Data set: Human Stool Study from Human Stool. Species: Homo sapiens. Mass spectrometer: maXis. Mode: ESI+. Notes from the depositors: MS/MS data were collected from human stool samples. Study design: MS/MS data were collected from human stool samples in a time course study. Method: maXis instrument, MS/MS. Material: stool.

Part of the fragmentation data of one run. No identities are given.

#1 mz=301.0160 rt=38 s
strong (>30%): 185.0825 186.0897 221.0585
medium (5-30%): 107.0617 108.0695 169.0616 187.0932 204.0321 205.0334 206.0289 219.0446 222.0603 223.0560
weak (<5%): 159.0772

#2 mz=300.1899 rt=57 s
strong (>30%): 185.0806 186.0898 221.0579
medium (5-30%): 107.0612 108.0689 109.0718 159.0786 169.0647 187.0977 204.0336 206.0323 219.0397 222.0592 223.0550

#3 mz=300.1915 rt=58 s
strong (>30%): 185.0814 186.0902 221.0583
medium (5-30%): 107.0611 108.0684 109.0744 116.0696 169.0603 187.0973 204.0315 206.0270 219.0409 220.0505 223.0557

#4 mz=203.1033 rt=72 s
strong (>30%): 115.0543 118.0663 143.0733 144.0814 146.0604 159.0917
medium (5-30%): 117.0616 130.0665 132.0807 142.0643 145.9262 155.0645 170.0601 188.0748

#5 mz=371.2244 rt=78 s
strong (>30%): 187.1085 188.1126
medium (5-30%): 121.0846 136.0783 157.1332 165.0446 177.1617 185.1581 197.0775 198.0861 199.1747 232.9158 279.1495 318.8187

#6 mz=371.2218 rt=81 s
strong (>30%): 157.1305 187.1064
medium (5-30%): 136.0767 151.0708 166.0596 174.0584 188.1101 196.1153 197.9820 203.0512 218.0881 248.0672 270.1003 310.1593

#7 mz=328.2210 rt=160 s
strong (>30%): 120.0811
medium (5-30%): 116.0714 121.0832 123.0533 124.0750 136.0762 165.0539 182.0847 185.1624 195.1394 211.1476 215.1382 229.1541 237.9997

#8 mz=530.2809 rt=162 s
strong (>30%): 215.1398
medium (5-30%): 136.0710 157.0978 166.0444 187.1092 216.1488 220.1126 229.1180 259.0520 267.0970 302.1711 336.0492 351.1207 356.2018

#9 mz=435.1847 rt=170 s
strong (>30%): 361.1455 435.1820
medium (5-30%): 120.0841 136.0794 150.0611 165.1031 173.1314 219.1502 235.1367 260.0700 311.1707 328.1382 357.9973 362.1480

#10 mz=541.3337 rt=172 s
strong (>30%): 227.1066 244.1301
medium (5-30%): 136.0768 147.0780 171.1474 177.0611 199.1436 216.1465 245.1365 253.1178 291.1958 314.0343 366.3232 437.9626

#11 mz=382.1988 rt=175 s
strong (>30%): 136.0749 173.1271
medium (5-30%): 120.0826 133.0851 135.0737 147.1125 159.0905 164.0704 199.1250 232.0306 235.1467 284.1444 299.1184 313.2057

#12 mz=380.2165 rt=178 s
strong (>30%): 120.0822 136.0757 173.1259 223.1070
medium (5-30%): 129.1022 132.1009 137.0771 164.0719 235.1438 263.1396 313.2090 337.1362 337.1780 355.1882

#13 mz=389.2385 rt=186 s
strong (>30%): 173.1277
medium (5-30%): 120.0820 129.1054 136.0752 150.0960 156.1008 157.1326 159.0890 160.1072 174.1292 187.1433 201.1229 279.1406 297.1616

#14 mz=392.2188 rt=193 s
strong (>30%): 120.0838 129.1030 136.0758 137.0790 165.0542 169.1319 182.0815 185.1668 232.1184 237.1187 251.0698 277.1305 279.1325 299.1726

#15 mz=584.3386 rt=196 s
strong (>30%): 171.1120 229.1539 356.1884
medium (5-30%): 141.0660 143.1171 186.0902 230.1567 242.1505 311.1696 325.2001 326.1578 357.1875 389.6821 408.2301

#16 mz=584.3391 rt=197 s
strong (>30%): 171.1130 186.0850 229.1570 356.1945
medium (5-30%): 143.0804 143.1176 158.0962 169.0923 185.1254 217.1206 231.0958 242.1500 326.1724 377.1423

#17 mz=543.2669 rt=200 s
strong (>30%): 110.0726 279.1331 280.1349
medium (5-30%): 195.0877 265.1318 302.0979 318.1918 324.1267 336.2025 393.2299 439.1542 440.1615 482.1978 510.1929

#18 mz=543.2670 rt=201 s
strong (>30%): 279.1335
medium (5-30%): 110.0725 171.1492 182.0806 195.0868 229.1544 280.1375 324.1275 336.2027 337.2049 439.1553 482.2002 510.1932 522.2634

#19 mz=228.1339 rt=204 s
strong (>30%): 154.0652 181.0759 199.0861
medium (5-30%): 155.0661 180.0628 182.0821 200.0888 209.0719
weak (<5%): 98.0504 127.0554 129.0978 145.0743 153.0565 179.0599

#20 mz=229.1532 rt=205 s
strong (>30%): 154.0650 181.0764 199.0854
medium (5-30%): 113.9626 117.0596 118.9460 127.0567 128.0512 130.0638 155.0639 180.0687 182.0789 200.0879 209.0730

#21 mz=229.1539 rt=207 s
strong (>30%): 154.0650 181.0759 199.0860
medium (5-30%): 135.0250 142.0573 153.0598 154.0093 155.0665 179.0637 182.0778 200.0930 202.1344 209.0744 224.8918

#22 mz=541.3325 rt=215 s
strong (>30%): 157.1336 229.1534
medium (5-30%): 156.0145 185.1264 187.1075 214.1553 215.1381 216.0979 230.1572 242.1492 337.2147 355.2388 451.2392 475.1774

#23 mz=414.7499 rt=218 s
strong (>30%): 203.1019 227.1133 244.1445 267.1039 284.1340 301.1633 386.2477
medium (5-30%): 108.0460 120.0812 136.0778 143.1152 211.1505 242.1188 285.1359

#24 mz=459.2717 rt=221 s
strong (>30%): 169.1319 201.1252 215.1392
medium (5-30%): 110.0723 120.0817 129.1048 136.0812 141.0996 151.0609 155.0833 216.1472 217.0825 217.1377 229.1177

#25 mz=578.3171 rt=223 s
strong (>30%): 279.1328
medium (5-30%): 128.1116 156.0110 159.0890 173.1281 183.1129 201.1225 215.1380 233.1325 267.1392 280.1372 282.1815 295.1492 295.1903

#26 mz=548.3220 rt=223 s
strong (>30%): 159.0804 187.1448 199.1798 231.0996 244.1654 302.1325
medium (5-30%): 140.0735 141.1026 187.1079 203.1041 245.1668 299.1541 358.2160 415.2196

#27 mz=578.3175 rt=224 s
strong (>30%): 279.1334 280.1378
medium (5-30%): 136.0709 155.1150 183.1121 200.1434 201.1229 215.1356 217.1420 229.1476 233.1449 279.1895 282.1809 295.1524

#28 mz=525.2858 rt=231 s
strong (>30%): 525.2869
medium (5-30%): 120.0816 136.0774 156.1050 173.1292 181.0419 185.0926 187.1094 200.1389 215.1341 227.1767 231.0531 274.1135 279.1384

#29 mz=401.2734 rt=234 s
strong (>30%): 136.0745 143.1169 159.0927 171.1106 193.1198 199.1829 229.1538 231.1688
medium (5-30%): 118.0838 120.0816 129.1019 141.1038 147.1130 260.1379

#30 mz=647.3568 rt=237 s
strong (>30%): 187.1429 215.1381 229.1183
medium (5-30%): 189.1463 229.1547 298.1340 316.1454 328.2261 342.2022 343.2013 411.2158 443.2451 444.2612 542.3112

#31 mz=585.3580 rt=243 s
strong (>30%): 143.1175 171.1131 203.1019 284.1958
medium (5-30%): 172.1161 204.1075 213.1575 234.1057 239.1788 245.1086 268.1664 285.1991 355.2678 383.2663

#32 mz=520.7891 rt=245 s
strong (>30%): 187.1069 458.1984
medium (5-30%): 101.0709 120.0800 129.1013 136.0760 188.1121 199.1329 241.1266 300.1821 371.1949 441.1733 442.1681 503.3102

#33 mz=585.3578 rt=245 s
strong (>30%): 171.1132 185.1648 203.1019 284.1964
medium (5-30%): 143.1171 187.1089 204.1105 207.1093 212.1413 213.1603 215.1416 285.1974 302.1654 355.2660

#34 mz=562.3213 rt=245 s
strong (>30%): 120.0817 185.0909 215.1400 233.1631 302.1706
medium (5-30%): 136.0872 166.0554 173.1272 201.1263 217.1186 229.1538 244.1197 261.1589 304.1866

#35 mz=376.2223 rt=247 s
strong (>30%): 120.0813 172.1179 217.1336
medium (5-30%): 91.0547 103.0548 110.0705 121.0845 136.0743 169.1331 170.0612 213.1609 222.0273 229.1534 233.1657

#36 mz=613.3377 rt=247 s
strong (>30%): 613.3389
medium (5-30%): 120.0800 136.0742 157.0973 157.1331 167.0812 200.0941 203.1378 229.1586 245.1857 290.1694 334.1709 384.2289 387.2252

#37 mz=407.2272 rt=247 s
strong (>30%): 120.0806 136.0761
medium (5-30%): 102.0559 103.0548 119.0499 128.1078 132.0809 137.0775 143.1221 159.0955 243.1314 247.1253 249.1591 295.1650

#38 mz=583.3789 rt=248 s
strong (>30%): 147.0758 244.1268
medium (5-30%): 129.1050 199.1793 200.1792 203.1021 215.1356 227.1017 227.1733 228.1752 245.1294 284.1957 316.1431 514.2708

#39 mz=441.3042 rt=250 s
strong (>30%): 120.0808 199.1798 213.1568 229.1529
medium (5-30%): 121.0839 169.1340 183.1476 185.1637 186.1211 210.1139 227.1758 230.1579 231.1140 251.1029

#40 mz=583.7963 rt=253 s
strong (>30%): 129.1058 143.1166 244.1261
medium (5-30%): 111.0431 120.0817 182.0802 199.1830 205.0638 205.1026 223.1203 227.1755 229.1514 246.1241 336.1640

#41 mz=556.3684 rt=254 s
strong (>30%): 199.1809 217.1159 218.1213 227.1756 229.1527
medium (5-30%): 173.1256 175.0980 182.0803 201.1206 205.0901 230.1573 249.1396 321.1711 355.1591

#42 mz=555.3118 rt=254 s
strong (>30%): 229.1522
medium (5-30%): 101.0738 120.0814 127.0835 136.0737 199.1805 201.1245 215.1376 217.1163 227.1739 228.1303 301.1401 315.1769 541.2535

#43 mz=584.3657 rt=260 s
strong (>30%): 199.1783 229.1527
medium (5-30%): 209.0913 211.1464 227.1178 227.1756 241.0850 243.1334 299.2029 340.1861 356.2107 358.1978 453.0986 506.2380

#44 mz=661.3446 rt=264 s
strong (>30%): 186.0823 201.1230
medium (5-30%): 129.0662 129.1027 156.0985 202.1271 227.1406 228.0910 229.1187 230.1186 288.1245 333.1541 359.1545 645.3840

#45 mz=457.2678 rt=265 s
strong (>30%): 120.0792 166.0835 187.1424 217.0802 229.1548 230.1573
medium (5-30%): 126.0589 130.0663 159.0920 169.1368 189.0826 199.1785 215.1309 378.2558

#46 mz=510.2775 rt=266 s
strong (>30%): 120.0814 165.1011 215.1385 276.1344
medium (5-30%): 124.0791 130.0680 136.0763 217.0809 229.1533 235.1086 251.1124 255.1087 269.1239 503.3030

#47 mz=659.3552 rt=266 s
strong (>30%): 120.0820 157.0603 187.1066 201.1235 226.1532 228.0954 229.1110 229.1518 230.1513 246.1059 268.1205 355.1597
medium (5-30%): 185.0877 376.2238

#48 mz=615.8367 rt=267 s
strong (>30%): 120.0812 131.0825 159.0752 226.1553 229.1529 268.1250
medium (5-30%): 171.1114 215.1344 246.1052 313.1833 325.2188 493.2825 493.7894 598.3279

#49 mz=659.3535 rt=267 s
strong (>30%): 173.1244 175.0680 183.1493 187.1050 201.1223 215.1360 226.1524 228.0961 228.1361 229.1513 230.1568 261.1561 274.1225 511.2834

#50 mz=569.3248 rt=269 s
strong (>30%): 101.0724 183.1114 197.1282 211.1069 339.1641 340.1674
medium (5-30%): 129.0649 136.0775 212.1092 215.1380 229.1487 231.1707 242.1451 311.1763

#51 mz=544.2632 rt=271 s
strong (>30%): 187.1434 215.1382 217.1191
medium (5-30%): 110.0716 120.0799 132.1065 136.0755 173.1242 187.1040 216.1406 229.1561 233.0877 325.1329 439.1697

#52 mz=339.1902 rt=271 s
strong (>30%): 136.0755 164.0698
medium (5-30%): 122.0597 137.0803 138.0912 140.1070 150.0554 152.0716 156.1031 165.0729 182.0798 183.0898 244.1307 289.1568

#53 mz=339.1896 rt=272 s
strong (>30%): 136.0756 164.0703
medium (5-30%): 108.0464 137.0813 152.0695 165.0722 182.0803 183.0824
weak (<5%): 122.0598 124.0753 150.0558 157.1020 239.1250 290.1559

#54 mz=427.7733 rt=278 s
strong (>30%): 157.1323 159.1132 185.1266 187.1066 229.1550
medium (5-30%): 120.0768 136.0719 160.1172 175.0619 180.1004 299.7043 300.2088 344.2467 412.2961

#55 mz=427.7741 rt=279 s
strong (>30%): 180.1002 185.1263 253.1627
medium (5-30%): 120.0810 159.1132 164.0719 229.0997 229.1550 231.1544 248.1224 252.0548 299.7029 325.1903 412.2934

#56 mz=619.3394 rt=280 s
strong (>30%): 120.0819 155.0812 173.1289 215.1375 477.9853
medium (5-30%): 127.0873 129.1041 173.1560 201.1208 227.1653 272.1594 283.1321 287.0597 539.9977

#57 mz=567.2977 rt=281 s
strong (>30%): 120.0809 133.0901 201.1388 305.1509 342.1251 349.1815 564.2940 565.2728 567.2949
medium (5-30%): 159.0861 201.1202 393.2063 402.0269 437.2449

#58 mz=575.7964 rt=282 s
strong (>30%): 129.1018 132.1014 143.1182 189.1233
medium (5-30%): 104.0523 120.0816 177.1027 201.1239 230.0765 263.1378 272.1699 287.0987 299.1703 446.2763

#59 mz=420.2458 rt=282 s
strong (>30%): 150.0891 168.0985 169.1008 180.1016 249.1572 295.1617 420.2438
medium (5-30%): 108.0832 120.0822 151.0662 194.1036 250.1573 277.1541 315.1136

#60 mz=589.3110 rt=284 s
strong (>30%): 589.3057
medium (5-30%): 120.0795 181.1014 200.1417 201.1227 215.1383 217.1158 228.1304 229.1150 229.1486 342.1981 586.3082 586.8000 587.2976

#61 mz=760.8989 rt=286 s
strong (>30%): 201.1220 219.1329 229.1174 272.1588
medium (5-30%): 145.0976 155.0822 173.0921 202.1282 220.1341 270.1072 301.1475 328.1537 588.3544 716.4036

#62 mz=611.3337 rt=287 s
strong (>30%): 470.2659 486.2595 611.3280
medium (5-30%): 133.0847 136.0758 175.0979 343.1700 344.1694 345.1791 346.1801 349.1787 608.3130 608.8144 609.3115

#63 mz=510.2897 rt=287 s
strong (>30%): 120.0815 201.1238 207.1121 229.1542
medium (5-30%): 103.0511 129.1020 146.0842 173.1278 182.0822 216.1327 229.1176 316.1532 353.6577 391.1036

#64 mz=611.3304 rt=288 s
strong (>30%): 345.1806 611.3298
medium (5-30%): 133.0858 173.1285 343.1615 344.1715 393.2026 470.2633 486.2567 487.2565 592.3123 608.3127 608.8137 609.3117

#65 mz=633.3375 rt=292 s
strong (>30%): 633.3374
medium (5-30%): 120.0816 133.0867 136.0755 155.0726 187.1399 229.1497 284.1347 331.1933 437.2309 438.2329 630.3369 630.8377 631.3248

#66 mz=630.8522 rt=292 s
strong (>30%): 120.0781 133.0852 155.0716 177.1114 199.0990 200.1374 201.1242 229.1544 323.1193 393.2113 394.2117 437.2255 481.2692 628.3541

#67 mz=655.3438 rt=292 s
strong (>30%): 173.1257 349.1823 655.3480
medium (5-30%): 133.0867 159.0932 177.1143 197.1290 201.1214 221.1287 229.1521 315.1640 374.1901 393.2037 653.3369

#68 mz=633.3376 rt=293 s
strong (>30%): 633.3341
medium (5-30%): 111.0471 133.0851 173.0750 180.0963 229.1521 261.1283 301.1154 307.1460 334.1844 393.2015 437.2416 630.3238 630.8262

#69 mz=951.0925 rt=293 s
strong (>30%): 102.0526 110.0702 132.1017 174.0857 184.0718 202.0823 204.0856 217.0822 247.1299 313.1143 331.1179 346.1256 442.1517
medium (5-30%): 259.0963

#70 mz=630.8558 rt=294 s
strong (>30%): 120.0809 133.0869 136.0757 137.0591 143.1153 159.0883 177.1124 215.1422 331.1591 360.1159 375.1952 481.2607 505.1951 620.7925

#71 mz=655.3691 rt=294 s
strong (>30%): 120.0774 133.0857 215.1334 229.1527 244.1348 315.1725 349.1815 393.2089 417.2006 481.2516 652.3314 652.8453 653.3251 653.8413

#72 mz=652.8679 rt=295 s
strong (>30%): 129.1006 134.0882 136.0703 137.0575 177.1079 183.0852 199.1799 215.1365 229.1554 243.1275 261.1240 313.1902 393.2043 437.2259

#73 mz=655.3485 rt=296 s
strong (>30%): 655.3455
medium (5-30%): 136.0762 201.1179 215.1414 229.1557 244.1312 257.1250 342.0970 437.2347 481.2505 510.2216 652.3364 652.8358 653.3438

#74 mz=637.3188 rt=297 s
strong (>30%): 343.1620 344.1703 637.3194
medium (5-30%): 345.1731 346.1720 468.2440 469.2532 470.2554 512.2371
weak (<5%): 187.1062 271.1440 513.2325

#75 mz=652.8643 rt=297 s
strong (>30%): 99.0415 133.0847 177.1172 180.1011 183.1442 229.1601 281.1231 319.1841 334.1745 341.1508 349.1888 453.1768 462.0595 481.2629

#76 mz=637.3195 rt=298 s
strong (>30%): 343.1630 344.1704
medium (5-30%): 345.1736 346.1761 469.2513 470.2595 512.2371 637.3181
weak (<5%): 271.1428 285.1552 468.2506 513.2390

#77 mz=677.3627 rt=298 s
strong (>30%): 677.3595
medium (5-30%): 133.0864 187.1054 215.1365 245.1248 261.1243 300.1631 331.1761 350.1263 393.2039 481.2501 674.3486 674.8513 675.3637

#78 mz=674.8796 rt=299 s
strong (>30%): 113.0674 133.0872 159.0866 185.1577 216.0953 228.1365 243.1243 309.1584 331.1754 349.1770 393.2206 481.2644 507.2695 652.8377

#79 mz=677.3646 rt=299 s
strong (>30%): 677.3598
medium (5-30%): 120.0810 133.0844 261.1265 305.1558 481.2631 674.3454 674.8512 675.3686 675.8541
weak (<5%): 159.0927 350.1337 393.2059 542.3510

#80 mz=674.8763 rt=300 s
strong (>30%): 133.0882 155.0726 177.1072 201.1267 219.1156 261.1344 305.1552 327.1430 373.1777 375.1928 419.2205 481.2555 525.2816 569.3169

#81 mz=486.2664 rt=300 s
strong (>30%): 361.1844
medium (5-30%): 196.1055 343.1701 345.1397 362.1855 486.2659
weak (<5%): 110.0675 126.0896 130.0662 166.0838 178.0915 180.0976 270.1404 301.1516

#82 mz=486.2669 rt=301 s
strong (>30%): 361.1830
medium (5-30%): 120.0796 182.0861 196.1048 343.1736 345.1426 362.1887 486.2675
weak (<5%): 127.0926 178.0871 185.1280 255.1176 331.1268 363.1867

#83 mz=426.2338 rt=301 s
strong (>30%): 120.0801
medium (5-30%): 121.0829 136.0728 180.0969 187.1445 188.0702 226.0906 226.1109 233.1608 248.1003 261.1674 267.1495 279.1685 295.1468

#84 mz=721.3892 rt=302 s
strong (>30%): 263.1332 721.3843
medium (5-30%): 120.0790 177.1147 202.0853 219.1476 227.1815 243.1192 296.1978 330.0797 399.2529 466.6989 481.2526 718.3851

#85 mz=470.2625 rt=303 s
strong (>30%): 345.1772 470.2609
medium (5-30%): 120.0802 126.0904 152.0735 156.0771 166.0851 178.0854 180.0993 285.1568 344.1699 346.1274 346.1815 468.3002

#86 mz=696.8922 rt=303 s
strong (>30%): 129.1006 133.0637 133.0860 157.0760 164.0669 197.1188 217.1082 229.1564 231.1036 375.1890 393.1991 437.2308 512.2337 525.3105

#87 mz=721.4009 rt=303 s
strong (>30%): 129.1030 133.0850 133.1141 136.0748 168.1006 180.1033 219.1432 343.1598 398.1738 541.2224 588.6174 718.3746 718.8854 719.3672

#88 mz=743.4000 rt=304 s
strong (>30%): 743.3975
medium (5-30%): 133.0878 177.1076 228.1418 229.1466 270.1068 303.1705 305.1576 340.1862 424.0821 448.1688 525.2922 740.3931 740.8958

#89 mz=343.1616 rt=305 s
strong (>30%): 163.0749 343.1580
medium (5-30%): 99.0308 105.0722 107.0488 121.1081 123.0429 137.0613 188.1634 210.0955 211.0862 222.0387 229.0453 297.1509

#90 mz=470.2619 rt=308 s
strong (>30%): 345.1778 470.2609
medium (5-30%): 126.0916 166.0858 180.1000 187.1070 199.1807 272.1472 285.1581 346.1806
weak (<5%): 194.0820 227.1730 286.1649 347.1753

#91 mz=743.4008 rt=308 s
strong (>30%): 743.3984
medium (5-30%): 109.0639 120.0797 133.0862 240.0968 257.1218 263.1358 321.1884 353.1764 370.2041 437.2294 740.3747 740.8850 741.3884
